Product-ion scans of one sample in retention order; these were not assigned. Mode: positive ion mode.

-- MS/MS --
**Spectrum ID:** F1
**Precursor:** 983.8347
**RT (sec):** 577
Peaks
* 898.697 5
* 921.702 9
* 921.750 6
* 957.820 100
* 983.833 55

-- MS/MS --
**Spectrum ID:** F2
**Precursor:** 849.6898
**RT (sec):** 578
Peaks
* 545.455 9
* 546.462 14
* 572.478 6
* 576.506 5
* 600.510 8
* 602.523 10
* 826.698 9
* 831.718 16
* 843.728 85
* 849.698 100

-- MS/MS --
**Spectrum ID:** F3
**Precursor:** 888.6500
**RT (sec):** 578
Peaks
* 551.507 6
* 575.505 9
* 577.515 6
* 601.518 6
* 603.528 5
* 609.514 7
* 615.497 6
* 865.694 18
* 871.682 100
* 882.755 80

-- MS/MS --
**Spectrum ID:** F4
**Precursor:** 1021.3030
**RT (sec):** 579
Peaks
* 355.071 10
* 429.089 15
* 503.110 11
* 595.473 20
* 899.709 14
* 899.761 13
* 940.742 77
* 979.796 13
* 980.280 100
* 1021.306 28

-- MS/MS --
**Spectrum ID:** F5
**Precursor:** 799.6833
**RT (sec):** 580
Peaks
* 479.410 17
* 481.424 32
* 505.426 18
* 519.437 17
* 533.457 12
* 561.486 17
* 575.503 16
* 603.534 12
* 778.691 68
* 799.681 100

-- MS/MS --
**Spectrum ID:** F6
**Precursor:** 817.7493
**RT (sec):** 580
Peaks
* 519.442 91
* 520.444 100
* 522.460 41
* 546.460 47
* 548.475 43
* 572.475 58
* 574.490 42
* 600.507 60
* 602.522 49
* 800.686 77

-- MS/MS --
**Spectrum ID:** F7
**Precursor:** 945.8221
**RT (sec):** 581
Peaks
* 597.488 82
* 599.494 14
* 600.497 8
* 621.486 30
* 623.501 27
* 645.486 29
* 647.502 32
* 925.730 18
* 928.739 8
* 942.755 100

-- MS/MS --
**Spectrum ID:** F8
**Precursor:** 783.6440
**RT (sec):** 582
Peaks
* 59.064 2
* 184.073 26
* 185.076 3
* 477.395 1
* 527.381 1
* 600.505 2
* 781.100 2
* 783.645 100

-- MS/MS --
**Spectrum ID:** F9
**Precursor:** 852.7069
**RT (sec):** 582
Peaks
* 311.238 5
* 495.442 82
* 519.440 5
* 567.439 25
* 575.504 5
* 595.476 10
* 623.501 29
* 823.686 8
* 840.708 100
* 852.717 79

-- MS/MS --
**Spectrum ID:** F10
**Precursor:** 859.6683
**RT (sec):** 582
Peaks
* 495.441 14
* 507.438 3
* 567.440 5
* 575.506 2
* 623.498 6
* 823.674 2
* 840.705 26
* 842.694 3
* 852.714 48
* 859.681 100

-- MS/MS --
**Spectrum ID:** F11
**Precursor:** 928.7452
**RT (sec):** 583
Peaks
* 559.473 21
* 583.470 5
* 599.504 7
* 603.530 5
* 617.516 11
* 623.502 6
* 887.714 5
* 890.715 9
* 890.769 11
* 904.742 100

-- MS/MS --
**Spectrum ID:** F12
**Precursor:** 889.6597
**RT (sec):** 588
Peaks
* 559.474 11
* 561.489 23
* 583.472 6
* 621.489 7
* 833.734 7
* 863.717 8
* 880.739 100

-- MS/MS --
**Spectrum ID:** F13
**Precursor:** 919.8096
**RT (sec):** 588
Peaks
* 573.489 64
* 574.492 100
* 598.493 28
* 599.505 22
* 600.508 39
* 621.489 22
* 622.493 42
* 648.508 31
* 902.736 60
* 916.695 18

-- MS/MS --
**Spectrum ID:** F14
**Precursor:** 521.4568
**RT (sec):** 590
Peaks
* 57.073 1
* 95.086 1
* 149.132 1
* 183.174 1
* 211.205 1
* 237.221 1
* 429.370 13
* 493.422 18
* 519.813 1
* 521.456 100

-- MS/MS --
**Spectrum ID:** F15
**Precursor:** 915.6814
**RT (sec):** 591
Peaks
* 561.486 10
* 585.489 6
* 587.501 12
* 599.502 8
* 601.518 6
* 609.487 10
* 877.725 8
* 889.730 9
* 906.756 80
* 915.688 100

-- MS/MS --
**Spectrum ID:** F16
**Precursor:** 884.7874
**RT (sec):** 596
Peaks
* 561.486 20
* 585.481 31
* 587.499 22
* 597.489 12
* 599.502 16
* 623.505 8
* 865.725 25
* 867.735 18
* 875.709 24
* 882.755 100

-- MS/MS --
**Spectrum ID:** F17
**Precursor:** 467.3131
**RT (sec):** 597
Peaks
* 151.085 26
* 161.132 7
* 197.078 100
* 339.196 19

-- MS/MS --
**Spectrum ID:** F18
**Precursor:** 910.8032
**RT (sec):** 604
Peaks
* 576.505 12
* 589.510 15
* 590.523 13
* 591.524 14
* 601.519 12
* 602.518 14
* 613.513 17
* 825.692 20
* 879.741 75
* 893.738 100

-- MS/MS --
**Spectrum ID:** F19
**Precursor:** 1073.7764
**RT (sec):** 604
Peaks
* 195.036 23
* 599.503 9
* 600.505 20
* 601.508 21
* 625.517 16
* 626.518 38
* 627.523 52
* 907.766 33
* 924.789 100
* 1073.777 16

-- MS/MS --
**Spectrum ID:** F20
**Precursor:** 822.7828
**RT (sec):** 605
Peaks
* 523.470 31
* 524.475 68
* 525.478 62
* 547.472 29
* 548.475 87
* 549.478 100
* 550.490 29
* 551.494 31
* 576.506 76
* 577.509 93

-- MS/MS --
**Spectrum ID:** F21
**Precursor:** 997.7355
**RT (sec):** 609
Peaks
* 195.035 5
* 623.504 5
* 625.513 6
* 627.529 18
* 651.530 20
* 652.537 19
* 951.753 4
* 963.817 10
* 972.800 100
* 987.816 10

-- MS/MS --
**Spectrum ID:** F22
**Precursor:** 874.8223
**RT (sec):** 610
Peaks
* 574.491 25
* 575.499 60
* 576.505 100
* 577.508 95
* 599.503 26
* 600.506 76
* 601.509 80
* 602.522 16
* 603.525 17
* 857.749 67

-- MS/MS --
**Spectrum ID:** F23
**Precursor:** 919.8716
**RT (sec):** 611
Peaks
* 263.238 6
* 265.253 4
* 599.503 65
* 601.518 100
* 603.533 5
* 881.760 7

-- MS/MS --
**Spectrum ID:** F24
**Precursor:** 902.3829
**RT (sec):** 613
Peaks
* 600.507 23
* 601.510 52
* 602.518 67
* 603.525 66
* 604.528 58
* 605.533 14
* 877.728 100
* 884.771 35
* 885.772 10
* 893.716 50

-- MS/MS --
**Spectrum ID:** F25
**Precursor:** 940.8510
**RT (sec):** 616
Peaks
* 575.503 48
* 577.519 22
* 578.523 15
* 599.503 21
* 601.519 70
* 603.529 21
* 625.519 87
* 627.535 100
* 651.535 45
* 907.773 25

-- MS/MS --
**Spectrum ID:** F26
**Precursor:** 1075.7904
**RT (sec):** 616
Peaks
* 195.035 24
* 575.506 8
* 601.521 14
* 603.538 4
* 625.517 16
* 627.535 19
* 651.529 9
* 907.771 6
* 940.816 100
* 1075.792 9

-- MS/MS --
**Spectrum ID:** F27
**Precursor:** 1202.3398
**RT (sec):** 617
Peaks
* 195.036 26
* 429.090 8
* 575.498 8
* 601.518 11
* 625.516 13
* 627.534 20
* 651.532 7
* 940.817 100
* 1075.781 12
* 1202.341 36

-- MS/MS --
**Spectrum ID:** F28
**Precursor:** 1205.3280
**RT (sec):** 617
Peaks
* 195.036 11
* 355.072 12
* 429.088 12
* 625.518 16
* 627.531 20
* 651.538 11
* 940.812 100
* 1075.791 12
* 1202.332 81
* 1205.334 61

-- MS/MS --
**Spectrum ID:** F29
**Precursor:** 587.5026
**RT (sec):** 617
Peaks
* 551.504 100
* 553.510 73
* 587.504 63

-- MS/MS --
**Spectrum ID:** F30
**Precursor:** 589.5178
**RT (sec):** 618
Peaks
* 551.502 63
* 553.508 39
* 587.502 68
* 589.518 100

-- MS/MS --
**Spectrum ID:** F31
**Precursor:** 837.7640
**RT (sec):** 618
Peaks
* 564.516 5
* 578.519 3
* 581.507 3
* 603.534 67
* 615.531 10
* 627.533 48
* 837.755 100

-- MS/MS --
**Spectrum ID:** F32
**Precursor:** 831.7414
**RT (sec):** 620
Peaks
* 313.275 7
* 549.487 100
* 551.502 32
* 575.505 41
* 813.730 9
* 827.708 57
* 831.739 65

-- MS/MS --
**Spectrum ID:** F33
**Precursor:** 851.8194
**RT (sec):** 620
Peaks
* 549.488 15
* 551.500 21
* 552.504 29
* 553.510 42
* 554.513 29
* 575.504 20
* 576.508 52
* 577.510 100
* 578.513 84
* 831.743 14

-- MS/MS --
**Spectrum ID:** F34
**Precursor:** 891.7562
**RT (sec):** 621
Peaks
* 59.064 6
* 575.500 22
* 577.515 17
* 601.519 21
* 889.794 100

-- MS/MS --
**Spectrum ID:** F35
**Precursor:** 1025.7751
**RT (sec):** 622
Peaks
* 195.036 84
* 629.555 19
* 653.551 12
* 906.761 13
* 955.766 100
* 957.800 8
* 974.818 81
* 991.745 9
* 991.845 38
* 1025.776 30

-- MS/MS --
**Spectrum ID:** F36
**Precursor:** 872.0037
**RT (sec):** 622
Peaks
* 527.488 4
* 575.504 12
* 577.516 6
* 601.522 26
* 839.752 8
* 857.760 100

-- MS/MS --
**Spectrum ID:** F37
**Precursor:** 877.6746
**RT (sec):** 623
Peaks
* 575.502 18
* 576.507 56
* 577.511 97
* 578.518 100
* 579.526 77
* 580.529 52
* 602.523 49
* 603.527 95
* 604.530 73
* 860.771 25

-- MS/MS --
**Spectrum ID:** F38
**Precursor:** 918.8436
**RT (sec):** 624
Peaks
* 601.520 5
* 915.814 100
* 918.830 16

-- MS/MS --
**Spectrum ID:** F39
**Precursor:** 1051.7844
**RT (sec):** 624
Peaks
* 195.036 100
* 915.813 54
* 918.760 49
* 918.821 27
* 1051.787 46

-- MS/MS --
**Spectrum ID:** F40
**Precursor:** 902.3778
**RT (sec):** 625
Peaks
* 599.504 30
* 600.507 57
* 601.518 67
* 602.521 100
* 603.533 74
* 604.536 94
* 605.547 9
* 606.553 8
* 628.538 8
* 884.779 45

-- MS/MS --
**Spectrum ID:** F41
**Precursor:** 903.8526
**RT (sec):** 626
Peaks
* 599.505 7
* 600.508 23
* 601.514 43
* 602.521 72
* 603.528 80
* 604.534 100
* 605.542 64
* 606.545 48
* 885.782 5
* 886.787 40

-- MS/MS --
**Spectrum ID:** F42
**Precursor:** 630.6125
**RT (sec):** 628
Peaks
* 591.533 35
* 599.502 100

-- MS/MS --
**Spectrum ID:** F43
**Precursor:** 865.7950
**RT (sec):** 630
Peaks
* 59.064 4
* 239.237 5
* 549.488 8
* 551.503 55
* 577.519 100
* 579.533 5
* 605.550 4
* 865.794 43

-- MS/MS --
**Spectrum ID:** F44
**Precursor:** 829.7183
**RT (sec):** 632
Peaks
* 551.503 15
* 575.504 100
* 829.726 48

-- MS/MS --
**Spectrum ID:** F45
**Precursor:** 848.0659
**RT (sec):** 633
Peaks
* 551.503 35
* 575.504 63
* 577.518 33
* 577.545 6
* 829.722 100
* 833.574 4
* 833.756 37

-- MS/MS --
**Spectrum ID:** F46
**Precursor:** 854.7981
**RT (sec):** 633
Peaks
* 551.503 16
* 554.515 15
* 575.504 32
* 577.521 22
* 579.526 30
* 580.527 35
* 581.533 26
* 829.729 41
* 833.757 21
* 854.801 100

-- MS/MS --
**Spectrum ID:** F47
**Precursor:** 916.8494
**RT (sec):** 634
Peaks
* 599.500 15
* 601.519 22
* 603.530 7
* 615.533 24
* 617.550 45
* 619.561 9
* 855.743 6
* 891.803 31
* 897.796 10
* 914.819 100

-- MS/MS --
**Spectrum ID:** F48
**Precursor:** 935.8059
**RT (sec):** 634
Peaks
* 617.550 4
* 914.823 9
* 916.826 13
* 919.837 59
* 935.800 100

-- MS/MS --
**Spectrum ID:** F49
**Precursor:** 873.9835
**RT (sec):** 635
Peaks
* 369.351 8
* 575.502 21
* 576.505 4
* 577.518 27
* 579.532 80
* 600.504 6
* 603.532 26
* 841.763 6
* 856.750 4
* 859.773 100

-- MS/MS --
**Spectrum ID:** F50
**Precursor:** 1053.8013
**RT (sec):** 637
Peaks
* 195.035 41
* 603.538 5
* 943.844 28
* 983.796 100
* 1053.796 32

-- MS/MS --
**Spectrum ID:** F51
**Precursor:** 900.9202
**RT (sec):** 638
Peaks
* 575.504 12
* 577.519 11
* 579.535 25
* 591.536 44
* 593.551 13
* 599.503 22
* 601.519 100
* 603.535 100
* 617.552 18
* 883.774 24

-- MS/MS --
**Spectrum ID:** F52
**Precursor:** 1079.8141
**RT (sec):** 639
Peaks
* 195.036 37
* 923.781 13
* 969.860 100
* 1079.820 26

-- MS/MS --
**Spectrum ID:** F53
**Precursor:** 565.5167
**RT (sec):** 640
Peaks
* 195.035 4
* 329.007 3
* 371.055 21
* 537.524 30
* 565.520 100

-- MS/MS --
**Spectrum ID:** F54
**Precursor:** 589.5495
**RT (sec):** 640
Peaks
* 195.036 8
* 371.054 21
* 537.523 15
* 565.520 100

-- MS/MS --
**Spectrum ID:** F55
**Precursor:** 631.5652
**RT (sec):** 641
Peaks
* 601.517 38
* 629.550 98
* 631.565 100

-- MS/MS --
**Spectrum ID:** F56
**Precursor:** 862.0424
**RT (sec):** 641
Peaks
* 551.502 59
* 562.528 5
* 563.539 8
* 564.543 15
* 579.534 100
* 587.536 5
* 588.543 11
* 844.780 5

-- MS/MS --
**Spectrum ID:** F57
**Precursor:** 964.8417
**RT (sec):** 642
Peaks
* 599.500 20
* 605.551 100
* 627.534 21
* 653.548 77
* 655.565 78
* 657.581 40
* 681.580 13
* 937.819 35
* 954.843 39
* 964.838 58

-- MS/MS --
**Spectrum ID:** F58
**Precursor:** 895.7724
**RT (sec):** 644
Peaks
* 239.237 5
* 265.252 5
* 551.503 16
* 577.518 89
* 579.532 82
* 605.548 100
* 895.780 81

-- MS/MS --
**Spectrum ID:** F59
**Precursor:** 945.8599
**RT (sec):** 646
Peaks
* 59.063 8
* 599.503 2
* 615.535 1
* 627.537 1
* 643.569 1
* 645.582 5
* 925.828 2
* 936.809 11
* 942.851 13
* 945.860 100

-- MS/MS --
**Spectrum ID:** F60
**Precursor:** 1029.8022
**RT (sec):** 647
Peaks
* 195.036 25
* 633.583 11
* 653.546 9
* 659.596 24
* 679.569 8
* 945.862 9
* 963.838 13
* 980.864 100
* 1004.866 33
* 1029.800 13

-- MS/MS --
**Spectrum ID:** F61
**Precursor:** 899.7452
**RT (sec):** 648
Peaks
* 590.556 4
* 600.505 7
* 601.516 6
* 602.522 8
* 603.534 29
* 605.547 30
* 607.567 9
* 882.772 5
* 883.774 76
* 887.808 100

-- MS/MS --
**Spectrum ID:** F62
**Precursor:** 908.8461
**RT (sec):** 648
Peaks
* 604.537 5
* 605.542 15
* 606.546 20
* 607.553 20
* 608.560 15
* 609.565 11
* 883.764 6
* 887.804 8
* 899.785 19
* 908.845 100

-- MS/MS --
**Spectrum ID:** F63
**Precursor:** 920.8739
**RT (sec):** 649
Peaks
* 592.536 5
* 603.533 6
* 604.537 9
* 605.542 12
* 619.565 6
* 620.568 17
* 621.571 18
* 625.515 6
* 909.789 100

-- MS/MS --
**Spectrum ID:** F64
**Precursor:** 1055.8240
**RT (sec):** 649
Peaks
* 195.036 56
* 605.546 14
* 620.568 7
* 621.571 7
* 685.612 10
* 909.780 7
* 920.851 64
* 1030.759 10
* 1030.878 100
* 1055.818 34

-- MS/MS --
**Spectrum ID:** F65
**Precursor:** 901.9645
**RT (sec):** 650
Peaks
* 565.517 13
* 577.519 67
* 591.535 82
* 593.550 100
* 601.518 14
* 602.523 31
* 604.538 19
* 605.551 75
* 619.565 81
* 892.829 12

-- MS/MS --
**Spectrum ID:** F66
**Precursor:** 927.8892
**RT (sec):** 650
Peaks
* 577.516 10
* 591.534 11
* 593.550 16
* 601.518 19
* 602.520 44
* 603.536 14
* 604.538 23
* 605.547 14
* 619.567 13
* 901.806 100

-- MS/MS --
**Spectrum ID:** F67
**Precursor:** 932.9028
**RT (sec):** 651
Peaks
* 603.530 58
* 604.538 73
* 605.541 73
* 630.554 64
* 631.559 91
* 632.569 74
* 633.574 100
* 634.585 65
* 635.588 74
* 915.829 36

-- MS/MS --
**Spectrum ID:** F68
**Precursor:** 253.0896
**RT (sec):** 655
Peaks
* 59.064 45
* 116.969 42
* 195.036 100
* 217.018 5
* 253.089 10

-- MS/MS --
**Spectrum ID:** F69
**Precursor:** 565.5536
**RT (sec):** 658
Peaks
* 195.036 21
* 217.018 5
* 307.302 3
* 329.006 8
* 359.025 3
* 371.053 53
* 417.375 6
* 427.358 4
* 445.367 38
* 565.554 100

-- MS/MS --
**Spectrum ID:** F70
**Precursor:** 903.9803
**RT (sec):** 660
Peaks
* 601.517 6
* 602.518 5
* 603.533 7
* 604.538 15
* 606.550 5
* 885.789 100

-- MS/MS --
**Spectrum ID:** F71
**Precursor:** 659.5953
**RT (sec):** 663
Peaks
* 631.564 28
* 635.596 32
* 659.597 100

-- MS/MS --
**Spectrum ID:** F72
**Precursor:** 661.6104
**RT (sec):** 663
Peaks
* 631.566 9
* 635.596 14
* 659.599 78
* 661.612 100

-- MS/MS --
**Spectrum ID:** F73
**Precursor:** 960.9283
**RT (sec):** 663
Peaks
* 576.507 58
* 577.511 62
* 605.548 61
* 660.601 55
* 661.607 86
* 662.616 87
* 663.619 100
* 686.616 52
* 687.620 72
* 943.862 44

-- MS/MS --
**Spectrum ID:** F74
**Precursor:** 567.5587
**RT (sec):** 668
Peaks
* 369.352 11
* 371.054 5
* 565.555 100
* 567.562 27

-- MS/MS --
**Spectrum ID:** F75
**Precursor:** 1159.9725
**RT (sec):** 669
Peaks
* 877.726 2
* 903.740 2
* 965.851 5
* 966.856 3
* 1015.867 16
* 1051.841 3
* 1051.935 16
* 1156.303 1
* 1159.983 100

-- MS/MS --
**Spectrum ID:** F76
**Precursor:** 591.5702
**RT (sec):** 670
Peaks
* 217.019 13
* 259.065 52
* 453.095 8
* 591.570 100

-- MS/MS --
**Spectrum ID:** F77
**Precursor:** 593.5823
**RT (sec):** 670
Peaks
* 217.019 5
* 259.065 22
* 453.092 5
* 591.572 100
* 593.584 62

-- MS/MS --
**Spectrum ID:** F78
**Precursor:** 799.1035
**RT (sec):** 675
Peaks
* 217.018 72
* 411.048 98
* 587.058 6
* 605.076 27
* 635.595 9
* 659.598 12
* 661.612 83
* 663.626 100
* 799.103 12

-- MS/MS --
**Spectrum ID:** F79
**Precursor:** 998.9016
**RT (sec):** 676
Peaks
* 592.539 4
* 599.503 12
* 675.630 5
* 676.633 9
* 688.632 4
* 701.643 20
* 965.851 12
* 975.907 83
* 981.887 7
* 998.909 100

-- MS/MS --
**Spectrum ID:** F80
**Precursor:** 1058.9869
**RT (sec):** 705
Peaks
* 59.063 2
* 577.516 2
* 603.537 2
* 605.551 8
* 689.644 3
* 715.660 9
* 717.677 13
* 743.689 3
* 1016.956 29
* 1058.990 100

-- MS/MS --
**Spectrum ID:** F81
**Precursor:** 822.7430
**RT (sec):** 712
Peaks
* 477.255 5
* 477.445 29
* 523.469 12
* 549.488 44
* 551.503 13
* 576.509 2
* 577.520 17
* 628.999 5
* 805.732 2
* 822.755 100

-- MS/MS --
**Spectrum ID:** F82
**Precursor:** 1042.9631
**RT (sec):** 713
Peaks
* 575.503 5
* 601.519 11
* 629.549 2
* 715.658 2
* 743.691 13
* 745.706 18
* 769.707 6
* 822.755 3
* 1025.948 3
* 1042.975 100

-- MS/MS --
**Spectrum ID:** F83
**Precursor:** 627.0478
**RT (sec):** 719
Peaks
* 217.018 16
* 239.000 100
* 393.036 39
* 433.028 73
* 450.979 4
* 609.046 47
* 627.057 20

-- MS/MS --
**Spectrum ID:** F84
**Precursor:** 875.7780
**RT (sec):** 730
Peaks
* 575.503 10
* 576.507 20
* 577.519 9
* 578.523 17
* 601.519 9
* 602.523 21
* 603.538 1
* 604.537 2
* 858.762 4
* 875.790 100

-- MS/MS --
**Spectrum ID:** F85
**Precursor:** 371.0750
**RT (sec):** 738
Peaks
* 116.968 12
* 184.855 5
* 195.036 100
* 268.949 10
* 310.997 14
* 329.007 31
* 353.043 7

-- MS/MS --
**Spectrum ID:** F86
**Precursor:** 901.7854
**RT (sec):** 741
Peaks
* 599.502 6
* 600.506 11
* 601.518 48
* 602.522 100
* 603.533 31
* 604.537 59
* 884.780 24

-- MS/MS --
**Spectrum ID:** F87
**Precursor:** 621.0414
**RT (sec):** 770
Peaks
* 232.985 4
* 250.996 4
* 269.005 7
* 324.908 4
* 342.918 11
* 360.929 7
* 427.012 34
* 445.023 68
* 603.031 55
* 621.040 100

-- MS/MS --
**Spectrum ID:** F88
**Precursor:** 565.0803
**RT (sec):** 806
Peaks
* 195.035 49
* 310.996 5
* 329.006 14
* 371.054 100
* 565.081 7

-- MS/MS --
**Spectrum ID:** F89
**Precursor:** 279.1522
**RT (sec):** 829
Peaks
* 98.976 16
* 136.931 15
* 149.023 100
* 158.996 25
* 159.032 11
* 177.007 16
* 177.042 7
* 201.046 38
* 205.085 9
* 219.056 22

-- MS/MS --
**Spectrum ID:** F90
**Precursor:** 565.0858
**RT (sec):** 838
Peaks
* 195.035 27
* 310.996 6
* 329.007 16
* 371.055 100
* 565.085 6

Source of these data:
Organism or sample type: Rattus norvegicus
Study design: Rats received bilateral rotator cuff tears of the supraspinatus muscle. Muscle lipidomes were profiled at 0, 10, 30 and 60 days after surgery to follow changes over time.
Preparation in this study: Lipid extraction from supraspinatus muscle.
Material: supraspinatus muscle
Time: 60 days after surgery
Health: rotator cuff tear
Setting: right shoulder
Dataset: Metabolomics Workbench ST000666 - GNPS - Rat Rotator Cuff Lipidomics
